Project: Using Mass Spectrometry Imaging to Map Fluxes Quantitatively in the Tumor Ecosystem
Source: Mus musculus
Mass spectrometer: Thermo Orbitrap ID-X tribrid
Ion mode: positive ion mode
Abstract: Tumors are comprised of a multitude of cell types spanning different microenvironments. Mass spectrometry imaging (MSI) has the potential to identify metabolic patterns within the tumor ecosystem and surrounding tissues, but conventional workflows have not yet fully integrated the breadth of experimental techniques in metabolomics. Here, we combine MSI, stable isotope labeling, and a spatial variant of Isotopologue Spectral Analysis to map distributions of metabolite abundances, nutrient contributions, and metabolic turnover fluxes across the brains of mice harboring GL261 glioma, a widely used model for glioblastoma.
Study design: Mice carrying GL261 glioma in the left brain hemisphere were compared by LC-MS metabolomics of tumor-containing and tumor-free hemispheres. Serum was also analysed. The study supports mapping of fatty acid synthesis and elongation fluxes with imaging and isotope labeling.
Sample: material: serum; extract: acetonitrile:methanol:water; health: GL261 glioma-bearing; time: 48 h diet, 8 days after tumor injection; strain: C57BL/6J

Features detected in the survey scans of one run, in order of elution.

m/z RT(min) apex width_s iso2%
624.331 13.87 1.0e4 10 -
739.314 13.87 1.0e4 10 -
764.739 13.87 1.0e4 10 -
422.886 13.87 9.9e3 10 -
655.332 13.87 9.8e3 12 -
85.221 13.87 8.8e3 17 -
645.811 13.87 8.3e3 8 -
356.913 13.87 7.7e3 10 -
753.803 13.87 7.6e3 21 -
644.340 13.87 7.6e3 12 -
309.130 13.87 6.5e3 23 -
420.867 13.87 6.2e3 14 -
464.846 13.87 5.8e3 14 -
870.219 13.87 5.2e3 8 -
874.756 13.87 4.2e3 19 -
128.959 13.90 7.6e4 12 -
128.950 13.90 6.2e4 10 -
636.793 13.90 5.9e4 17 -
685.830 13.90 5.7e4 14 -
234.925 13.90 5.1e4 17 -
274.920 13.90 4.9e4 10 -
696.821 13.90 4.1e4 17 -
623.829 13.90 3.7e4 17 -
169.949 13.90 3.5e4 21 -
769.812 13.90 3.4e4 17 -
758.821 13.90 2.6e4 17 -
128.961 13.90 2.6e4 19 -
707.812 13.90 2.5e4 17 -
466.856 13.90 2.5e4 17 -
674.839 13.90 2.3e4 19 -
128.966 13.90 2.2e4 15 -
168.950 13.90 2.2e4 23 -
274.899 13.90 2.2e4 19 -
519.838 13.90 2.1e4 16 -
354.895 13.90 2.0e4 19 -
128.939 13.90 1.9e4 12 -
477.847 13.90 1.8e4 14 -
234.932 13.90 1.8e4 10 -
234.927 13.90 1.7e4 19 -
128.938 13.90 1.6e4 10 -
842.804 13.90 1.6e4 17 -
274.923 13.90 1.6e4 19 -
128.969 13.90 1.5e4 10 -
791.794 13.90 1.5e4 10 -
603.820 13.90 1.5e4 14 -
185.115 13.90 1.4e4 17 -
274.926 13.90 1.4e4 10 -
380.889 13.90 1.4e4 10 -
720.775 13.90 1.3e4 17 -
593.331 13.90 1.2e4 8 -
360.878 13.90 1.1e4 16 -
413.860 13.90 1.1e4 12 -
168.938 13.90 9.9e3 10 -
152.948 13.90 9.9e3 21 -
168.954 13.90 9.9e3 10 -
248.931 13.90 8.9e3 16 -
711.812 13.90 8.9e3 12 -
286.928 13.90 8.4e3 25 -
804.757 13.90 8.2e3 10 -
649.811 13.90 7.6e3 21 -
234.904 13.90 7.2e3 19 -
234.936 13.90 7.1e3 12 -
464.857 13.90 6.5e3 16 -
104.008 13.90 6.4e3 21 -
870.243 13.90 6.2e3 10 -
705.839 13.90 6.1e3 12 -
498.810 13.90 6.0e3 21 -
144.927 13.93 8.7e4 8 -
128.959 13.93 5.2e4 11 -
435.855 13.93 3.5e4 17 -
128.948 13.93 2.9e4 25 -
340.896 13.93 2.3e4 17 -
550.838 13.93 2.2e4 14 -
413.874 13.93 1.4e4 8 -
600.828 13.93 1.3e4 25 -
186.912 13.93 1.1e4 25 -
728.324 13.93 1.0e4 16 -
273.167 13.93 8.4e3 21 -
164.930 13.93 7.6e3 30 -
146.165 13.93 7.6e3 46 -
582.340 13.93 7.5e3 12 -
675.341 13.93 7.2e3 12 -
378.879 13.93 6.9e3 23 -
680.811 13.93 6.5e3 23 -
638.820 13.93 6.1e3 16 -
128.957 13.97 1.4e5 21 -
128.957 13.97 6.4e4 17 -
304.891 13.97 1.3e4 30 -
268.893 13.97 9.9e3 27 -
662.829 13.97 8.8e3 25 -
308.886 13.97 8.2e3 21 -
582.792 13.97 6.6e3 8 -
125.082 13.97 5.5e3 162 -
302.896 14.01 3.3e4 32 -
180.964 14.01 1.9e4 17 -
324.878 14.01 1.6e4 30 -
221.938 14.01 6.8e3 32 -
164.007 14.01 4.4e3 25 -
396.848 14.04 7.5e4 11 -
280.914 14.04 4.8e4 17 -
462.820 14.04 3.5e4 11 -
224.912 14.04 3.0e4 11 -
440.838 14.04 2.5e4 11 -
334.874 14.04 2.4e4 9 -
252.890 14.04 2.3e4 9 -
292.882 14.04 2.2e4 9 -
418.856 14.04 2.0e4 9 -
140.972 14.04 1.6e4 17 -
524.820 14.04 1.6e4 9 -
502.839 14.04 1.5e4 9 -
586.821 14.04 1.1e4 9 -
440.863 14.04 1.1e4 11 -
99.067 14.04 1.0e4 52 -
222.939 14.04 8.2e3 32 -
462.845 14.04 8.2e3 9 -
280.873 14.08 1.0e5 11 -
306.858 14.08 8.8e4 11 -
302.855 14.08 6.0e4 9 -
372.830 14.08 4.3e4 9 -
84.911 14.08 3.0e4 16 -
342.847 14.08 2.9e4 9 -
257.948 14.08 2.8e4 13 -
281.948 14.08 2.6e4 18 -
396.899 14.08 1.6e4 13 -
418.881 14.08 1.4e4 11 -
299.959 14.08 1.3e4 15 -
186.918 14.08 9.8e3 9 -
258.932 14.08 7.7e3 16 -
266.865 14.12 1.2e5 9 -
258.891 14.12 9.8e4 9 -
78.956 14.12 9.3e4 13 -
200.894 14.12 6.1e4 11 -
388.804 14.12 1.8e4 9 -
268.864 14.12 1.4e4 9 -
86.909 14.12 1.1e4 13 -
318.870 14.12 9.7e3 11 -
236.909 14.15 1.3e5 25 -
162.900 14.15 1.2e5 11 -
282.839 14.15 7.4e4 11 -
296.847 14.15 6.5e4 20 -
322.832 14.15 3.9e4 9 -
318.829 14.15 3.3e4 11 -
296.888 14.15 1.8e4 27 -
358.821 14.15 1.7e4 9 -
404.778 14.15 1.4e4 9 -
284.838 14.15 1.3e4 9 -
374.795 14.15 1.3e4 14 -
324.830 14.15 1.0e4 9 -
298.845 14.15 9.2e3 18 -
238.907 14.15 7.9e3 23 -
356.826 14.15 4.0e3 18 -
274.865 14.19 8.9e4 20 -
334.803 14.19 3.3e4 16 -
216.868 14.19 3.1e4 11 -
96.928 14.19 2.9e4 14 -
338.806 14.19 2.5e4 11 -
300.812 14.19 1.2e4 11 -
276.863 14.19 1.2e4 18 -
420.752 14.19 7.7e3 9 -
340.804 14.19 7.3e3 11 -
409.271 14.19 7.2e3 18 -
218.866 14.19 5.8e3 9 -
134.060 14.19 3.4e3 25 -
178.873 14.23 1.1e5 14 -
250.051 14.23 5.2e4 18 -
298.813 14.23 4.6e4 14 -
314.787 14.23 1.8e4 9 -
254.881 14.23 1.7e4 16 -
354.780 14.23 1.5e4 9 -
312.862 14.23 1.4e4 16 -
314.819 14.23 1.2e4 14 -
390.769 14.23 1.1e4 11 -
232.842 14.23 7.7e3 9 -
180.872 14.23 4.9e3 9 -
135.092 14.23 3.7e3 20 -
252.883 14.27 1.4e5 16 -
290.839 14.27 7.4e4 14 -
312.821 14.27 6.0e4 16 -
328.795 14.27 3.2e4 11 -
350.777 14.27 2.9e4 14 -
297.922 14.27 1.4e4 18 -
292.837 14.27 1.4e4 14 -
176.966 14.27 1.3e4 32 -
334.844 14.27 1.0e4 20 -
366.751 14.27 1.0e4 9 -
406.743 14.27 9.5e3 11 -
273.922 14.27 9.1e3 18 -
315.933 14.27 9.0e3 18 -
352.775 14.27 8.2e3 11 -
330.793 14.27 7.9e3 9 -
350.818 14.27 7.8e3 11 -
372.800 14.27 5.6e3 11 -
234.872 14.27 5.2e3 11 -
564.696 14.27 4.5e3 9 -
165.077 14.27 3.9e3 27 -
187.096 14.27 3.7e3 38 -
124.087 14.31 1.6e5 20 -
488.785 14.31 2.0e4 16 -
466.803 14.31 1.5e4 14 -
510.767 14.31 1.3e4 16 -
526.741 14.31 1.1e4 11 -
504.759 14.31 9.6e3 11 -
686.730 14.31 6.7e3 9 -
277.095 14.31 4.7e3 16 -
214.927 14.34 7.3e4 25 -
450.829 14.34 3.1e4 14 -
428.847 14.34 2.7e4 16 -
452.805 14.34 7.8e3 16 -
664.749 14.34 6.9e3 11 -
312.850 14.34 6.0e3 11 -
472.811 14.38 1.9e4 16 -
414.849 14.38 1.8e4 18 -
626.793 14.38 1.1e4 11 -
494.793 14.38 9.6e3 11 -
648.774 14.38 8.2e3 11 -
474.787 14.38 3.8e3 11 -
154.097 14.38 3.5e3 16 -
146.984 14.38 3.0e3 25 -
412.873 14.42 5.4e4 18 -
434.855 14.42 3.7e4 16 -
456.837 14.42 1.7e4 18 -
390.891 14.42 1.7e4 20 -
588.837 14.42 1.6e4 16 -
610.819 14.42 1.6e4 16 -
436.831 14.42 1.5e4 18 -
454.829 14.42 8.8e3 16 -
632.801 14.42 8.2e3 16 -
612.795 14.42 7.6e3 14 -
292.904 14.42 6.9e3 20 -
566.855 14.42 6.1e3 11 -
432.847 14.42 5.8e3 9 -
274.894 14.42 5.7e3 11 -
296.876 14.42 5.7e3 16 -
478.819 14.42 5.2e3 9 -
476.811 14.42 4.9e3 11 -
354.285 14.42 4.3e3 16 -
590.800 14.42 3.7e3 11 -
764.800 14.46 7.1e3 9 -
634.777 14.46 6.7e3 11 -
786.782 14.46 5.4e3 16 -
742.818 14.46 4.3e3 14 -
121.076 14.46 4.2e3 18 -
176.966 14.49 2.2e4 18 -
116.080 14.49 4.4e3 18 -
128.143 14.49 4.2e3 27 -
95.997 14.49 4.0e3 61 -
133.105 14.49 3.2e3 41 -
302.896 14.53 7.4e3 59 -
373.322 14.53 4.5e3 38 -
107.951 14.53 3.9e3 34 -
124.041 14.53 3.9e3 29 -
442.839 14.53 3.7e3 9 -
159.092 14.53 3.3e3 27 -
128.954 14.57 4.3e4 34 -
440.863 14.57 2.0e4 43 -
264.899 14.57 2.0e4 34 -
616.827 14.57 1.3e4 43 -
462.845 14.57 6.5e3 29 -
286.881 14.57 5.9e3 25 -
460.850 14.57 5.7e3 72 -
792.791 14.57 5.6e3 50 -
253.977 14.57 4.8e3 88 -
638.809 14.57 4.8e3 14 -
453.344 14.57 4.5e3 54 -
640.785 14.57 4.4e3 41 -
478.848 14.57 4.2e3 54 -
271.227 14.57 3.7e3 38 -
208.133 14.57 3.4e3 34 -
176.975 14.61 1.7e4 34 -
184.133 14.61 3.6e3 38 -
127.075 14.61 3.6e3 25 -
124.087 14.64 1.7e5 20 -
96.056 14.64 4.5e3 14 -
212.089 14.64 4.4e3 29 -
198.948 14.64 3.7e3 20 -
176.975 14.68 2.9e4 81 -
144.986 14.68 9.7e3 25 -
772.786 14.68 8.8e3 88 -
155.118 14.68 4.4e3 57 -
212.101 14.68 4.4e3 34 -
320.894 14.68 4.2e3 14 -
279.960 14.68 3.7e3 16 -
572.850 14.68 3.6e3 11 -
302.975 14.68 3.3e3 20 -
235.966 14.72 1.6e5 106 -
122.094 14.72 4.3e3 43 -
146.977 14.72 3.8e3 18 -
119.060 14.72 3.5e3 16 -
277.977 14.76 1.2e5 108 -
357.112 14.76 4.5e3 75 -
167.081 14.76 4.3e3 84 -
260.970 14.79 6.1e3 106 -
283.175 14.79 5.7e3 88 -
392.915 14.79 4.1e3 27 -
221.897 14.79 3.9e3 23 -
259.975 14.79 3.9e3 77 -
236.950 14.83 7.0e4 106 -
308.091 14.83 5.0e3 83 -
616.795 14.83 4.9e3 29 -
150.055 14.83 3.3e3 16 -
144.979 14.87 7.8e3 38 -
120.066 14.87 3.7e3 34 -
155.070 14.87 3.7e3 32 -
177.975 14.91 3.4e4 106 -
792.759 14.91 4.3e3 16 -
209.165 14.91 3.6e3 16 -
115.096 14.91 3.3e3 20 -
278.919 14.95 5.9e3 86 -
149.082 14.95 3.6e3 27 -
176.967 14.98 3.1e4 29 -
83.086 14.98 4.3e3 84 -
214.099 14.98 4.0e3 57 -
181.097 14.98 4.0e3 45 -
376.921 14.98 3.7e3 18 -
436.871 14.98 3.4e3 45 -
197.117 15.02 3.9e3 68 -
108.056 15.06 3.8e3 16 -
97.005 15.10 5.4e3 81 -
133.076 15.13 4.1e3 38 -
176.967 15.17 2.7e4 34 -
132.121 15.17 4.3e3 16 -
182.092 15.17 3.7e3 16 -
163.087 15.17 3.7e3 27 -
414.887 15.17 3.4e3 18 -
144.979 15.21 8.9e3 27 -
275.988 15.21 5.4e3 88 -
201.160 15.21 4.2e3 36 -
173.081 15.21 3.5e3 29 -
190.957 15.21 3.2e3 39 -
167.118 15.25 4.1e3 68 -
124.041 15.25 3.9e3 20 -
814.741 15.25 3.5e3 14 -
131.082 15.25 3.2e3 32 -
165.113 15.29 4.7e3 27 -
331.954 15.29 3.9e3 63 -
355.954 15.29 3.3e3 20 -
183.113 15.32 3.8e3 48 -
209.117 15.32 3.7e3 70 -
550.869 15.36 5.9e3 74 -
186.149 15.36 4.4e3 70 -
212.101 15.36 4.3e3 34 -
107.951 15.36 3.9e3 23 -
194.154 15.36 3.2e3 23 -
354.285 15.40 3.6e3 14 -
144.978 15.51 1.1e4 9 -
212.089 15.55 4.4e3 36 -
179.990 15.55 3.7e3 54 -
85.040 15.55 3.2e3 13 -
126.074 15.59 4.2e3 20 -
201.160 15.62 4.0e3 18 -
125.038 15.66 3.2e3 22 -
193.097 15.70 4.6e3 9 -
612.824 15.70 4.6e3 61 -
168.066 15.70 4.4e3 25 -
209.154 15.70 4.0e3 18 -
528.899 15.74 6.3e4 88 -
726.845 15.74 2.6e4 88 -
251.185 15.74 3.7e3 29 -
552.857 15.77 4.0e4 86 -
112.039 15.77 5.6e3 106 -
244.191 15.77 4.7e3 102 -
572.850 15.81 4.5e3 20 -
792.759 15.81 4.2e3 43 -
187.096 15.85 3.3e3 16 -
